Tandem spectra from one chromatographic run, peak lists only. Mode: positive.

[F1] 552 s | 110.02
mz: 87.0044; 96.0096; 88.0235; 79.0183; 56.9655; 97.0098; 88.0046; 86.0068; 97.0287; 67.0547; 55.0550
Abundance: 100; 23; 20; 20; 13; 11; 9; 4; 3; 2; 2

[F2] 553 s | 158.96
mz: 157.0832; 128.9507; 135.9452; 55.9351; 146.9606; 88.9689; 107.9508; 153.9555; 125.9607; 72.0450; 113.9640; 56.9655; 114.9713; 114.0553; 100.0757
Abundance: 100; 28; 14; 12; 9; 5; 3; 3; 3; 2; 2; 2; 2; 2; 2

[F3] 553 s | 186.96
mz: 185.0781; 88.0219; 163.9399; 105.9350; 84.9602; 181.9503; 128.9501; 109.1013; 92.0454; 101.0711; 125.9860; 135.9451
Abundance: 100; 13; 9; 6; 4; 3; 3; 2; 2; 2; 2; 2

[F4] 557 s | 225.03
mz: 207.1851; 185.0780; 160.9866; 137.9707; 101.9501; 178.9972; 119.9604; 155.9823; 208.1885; 159.9687; 142.9760; 200.9717; 125.0709; 141.9582; 131.9741; 113.9638; 177.9557; 124.0869; 161.9692; 149.0231; 184.0022; 179.9556; 156.9834
Abundance: 100; 67; 48; 32; 30; 25; 20; 16; 14; 9; 5; 5; 5; 4; 4; 4; 4; 4; 3; 3; 2; 2; 2

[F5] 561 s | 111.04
mz: 87.0044; 88.0235; 96.0096; 79.0183; 56.9655; 88.0046; 97.0098; 98.0073; 89.0024; 77.9991; 111.0439; 97.0287; 72.9377; 67.0548; 55.0550; 86.0067; 109.0760; 83.0498; 69.0705
Abundance: 100; 23; 21; 19; 16; 13; 13; 7; 5; 4; 3; 3; 3; 3; 3; 3; 2; 2; 2

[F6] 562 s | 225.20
mz: 207.1851; 185.0781; 160.9866; 101.9501; 137.9708; 178.9972; 119.9604; 208.1885; 142.9760; 155.9813; 159.9688; 125.0709; 113.9638; 200.9718; 177.9562; 141.9586; 124.0869; 186.0811; 131.9742; 86.0603; 161.9696; 156.9828; 155.9731; 117.9794
Abundance: 100; 85; 35; 33; 20; 20; 20; 15; 7; 6; 6; 5; 4; 4; 4; 3; 3; 3; 3; 2; 2; 2; 2; 2

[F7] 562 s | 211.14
mz: 168.0764; 150.0658; 211.1438; 169.0802; 86.0969; 70.0657
Abundance: 100; 13; 12; 9; 5; 2

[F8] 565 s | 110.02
mz: 87.0044; 96.0096; 79.0183; 88.0235; 97.0097; 56.9656; 88.0045; 86.0069; 77.9990; 67.0548; 97.0286
Abundance: 100; 24; 17; 16; 14; 12; 10; 6; 4; 2; 2

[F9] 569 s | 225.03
mz: 185.0781; 207.1852; 160.9867; 101.9501; 208.1884; 119.9604; 137.9707; 178.9973; 142.9760; 159.9689; 155.9830; 125.0708; 141.9584; 113.9638; 200.9722; 177.9563; 124.0870
Abundance: 100; 96; 23; 23; 14; 13; 13; 12; 5; 5; 5; 3; 3; 3; 2; 2; 2

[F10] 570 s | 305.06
mz: 219.0535; 264.0383; 282.0490; 161.0117; 236.0438; 84.9601; 142.9479; 237.0643; 185.0782; 102.9704; 191.0587; 179.0226; 120.9807; 254.0539; 265.0403; 235.0255; 218.0330; 220.0565; 175.9762; 209.0692; 201.0433; 113.0597; 283.0518; 247.2164; 189.0431; 176.9838; 188.0909; 143.0013; 159.9813; 237.0260; 157.0835; 217.9866; 70.0656; 138.9911; 133.0171; 163.9393
Abundance: 100; 99; 70; 37; 34; 33; 27; 25; 21; 14; 14; 13; 13; 10; 9; 9; 9; 8; 8; 7; 7; 7; 5; 5; 5; 5; 5; 5; 4; 4; 4; 3; 3; 3; 3; 3

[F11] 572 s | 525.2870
mz: 525.2865; 107.9669; 185.0785; 102.0913; 157.0833; 86.0969
Abundance: 100; 13; 2; 1; 1; 1

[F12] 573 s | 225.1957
mz: 207.1850; 185.0780; 225.1954; 101.9501; 208.1885; 119.9603; 137.9707; 160.9865; 178.9972; 125.0709; 95.0605; 155.9814; 113.9638; 159.9688; 69.0452
Abundance: 100; 46; 32; 20; 14; 11; 9; 8; 3; 3; 3; 2; 2; 2; 2

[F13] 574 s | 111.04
mz: 87.0044; 96.0096; 88.0235; 79.0184; 97.0098; 56.9655; 88.0045; 98.0074; 86.0067; 77.9990; 55.0550; 69.0705; 69.0453; 109.0763; 97.0284
Abundance: 100; 23; 19; 15; 15; 13; 12; 7; 5; 4; 3; 3; 2; 2; 2

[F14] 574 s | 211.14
mz: 168.0764; 211.1436; 150.0658; 86.0968; 169.0800; 70.0657; 183.1490
Abundance: 100; 25; 14; 9; 9; 4; 3

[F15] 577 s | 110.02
mz: 87.0045; 79.0184; 96.0096; 88.0235; 97.0098; 56.9655; 88.0046; 77.9992; 86.0068; 67.0549; 70.0131; 69.0706
Abundance: 100; 18; 16; 16; 13; 13; 12; 6; 4; 3; 3; 2

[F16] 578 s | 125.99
mz: 124.0869; 84.9601; 84.0152; 93.0205; 81.0703; 84.0449; 83.0607; 81.0146; 90.0199; 124.0395; 102.9706; 110.0239
Abundance: 100; 17; 6; 6; 5; 4; 4; 3; 3; 3; 2; 2

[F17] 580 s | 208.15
mz: 168.0764; 84.9602; 143.9966; 150.0659; 102.9705; 125.9862; 120.9809; 162.0072; 87.0445; 149.0706; 89.0601; 155.9768; 148.0867; 124.0869; 165.1130; 166.0973; 59.0611
Abundance: 100; 64; 33; 24; 16; 14; 8; 6; 5; 4; 3; 3; 3; 2; 2; 2; 2

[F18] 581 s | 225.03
mz: 185.0780; 207.1850; 208.1884; 160.9866; 101.9500; 137.9707; 119.9604; 178.9972; 159.9690
Abundance: 100; 72; 11; 10; 9; 6; 6; 5; 3

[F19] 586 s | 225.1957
mz: 207.1852; 185.0781; 225.1956; 101.9501; 208.1886; 137.9708; 119.9605; 160.9867; 178.9973; 125.0710; 69.0454; 95.0604; 186.0817; 155.9816; 113.9637; 159.9688; 177.9561; 131.9741
Abundance: 100; 66; 35; 18; 16; 10; 10; 7; 4; 3; 3; 3; 3; 3; 2; 2; 2; 2

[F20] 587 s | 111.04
mz: 87.0044; 79.0183; 96.0096; 88.0235; 88.0046; 56.9655; 97.0098; 98.0075; 89.0023; 109.0762; 77.9993; 67.0549; 70.0292; 86.0066; 72.9375; 55.0549
Abundance: 100; 18; 18; 17; 17; 16; 16; 9; 5; 4; 4; 3; 3; 2; 2; 2

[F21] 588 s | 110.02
mz: 87.0044; 88.0235; 96.0097; 79.0183; 88.0045; 97.0099; 56.9655; 86.0068; 97.0286; 67.0548
Abundance: 100; 18; 17; 15; 14; 12; 10; 5; 3; 2

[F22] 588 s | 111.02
mz: 87.0044; 79.0183; 96.0096; 88.0234; 97.0098; 88.0046; 56.9655; 77.9988; 86.0069; 89.0023; 109.0757; 98.0076
Abundance: 100; 22; 21; 20; 20; 18; 12; 4; 3; 3; 3; 2

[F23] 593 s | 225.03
mz: 185.0781; 207.1851; 160.9866; 101.9501; 137.9708; 178.9973; 119.9605; 208.1886; 155.9829; 159.9689; 142.9761; 125.0709; 69.0453; 124.0870; 177.9559; 113.9639; 200.9716; 141.9584; 131.9739
Abundance: 100; 93; 28; 24; 18; 15; 15; 14; 6; 5; 5; 4; 4; 3; 3; 3; 3; 3; 2

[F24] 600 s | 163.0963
mz: 59.0498; 87.0445; 139.9819; 116.9662; 84.9601; 80.9456; 148.0867; 60.0532; 119.0361; 107.0607; 163.0975; 57.0342; 88.0478; 105.0702; 73.0291
Abundance: 100; 34; 24; 7; 7; 5; 5; 4; 4; 3; 2; 2; 2; 2; 2

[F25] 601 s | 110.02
mz: 87.0045; 96.0096; 79.0183; 88.0235; 97.0098; 56.9655; 88.0045; 86.0067; 67.0549; 97.0286; 83.0495; 69.0452; 106.0149; 69.0704; 72.9377
Abundance: 100; 23; 17; 15; 15; 12; 11; 7; 3; 3; 2; 2; 2; 2; 2

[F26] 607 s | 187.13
mz: 185.0782; 88.0220; 163.9400; 84.9602; 181.9504; 167.0552; 148.0864; 109.1016; 55.9353; 83.0862; 128.9508; 165.9812
Abundance: 100; 12; 5; 4; 4; 3; 3; 3; 2; 2; 2; 2

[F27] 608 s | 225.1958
mz: 207.1851; 101.9501; 137.9708; 185.0781; 119.9604; 225.1956; 160.9866; 208.1885; 155.9827; 178.9972; 125.0709; 177.9562; 124.0868; 113.9638; 142.9760; 131.9742; 159.9687; 69.0454; 95.0604; 117.9800; 86.0970
Abundance: 100; 39; 34; 31; 27; 26; 22; 16; 15; 11; 8; 5; 5; 5; 4; 4; 3; 3; 3; 3; 2

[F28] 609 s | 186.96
mz: 185.0781; 88.0219; 163.9399; 84.9600
Abundance: 100; 11; 3; 3

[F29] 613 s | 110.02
mz: 87.0044; 96.0096; 97.0098; 88.0235; 79.0184; 56.9655; 88.0046; 86.0066; 77.9992; 69.0704; 67.0548; 69.0453; 55.0550; 108.0808; 93.0704
Abundance: 100; 20; 17; 17; 16; 13; 11; 6; 5; 4; 4; 3; 3; 2; 2

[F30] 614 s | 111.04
mz: 87.0045; 96.0097; 88.0235; 97.0099; 79.0183; 56.9656; 88.0046; 98.0075; 89.0026; 77.9993; 109.0765; 86.0068; 70.0658; 55.0550; 69.0453
Abundance: 100; 20; 18; 17; 15; 12; 11; 9; 7; 5; 5; 3; 3; 3; 3

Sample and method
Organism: Nostoc punctiforme
Mass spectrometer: Q Exactive
Preparation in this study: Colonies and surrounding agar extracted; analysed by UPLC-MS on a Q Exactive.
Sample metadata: genotype: wild type; medium: BG11 agar (with nitrogen); strain: ATCC 29133 (PCC 73102); extract: colony and surrounding agar
Title: Nostoc punctiforme ATCC 29133
Repository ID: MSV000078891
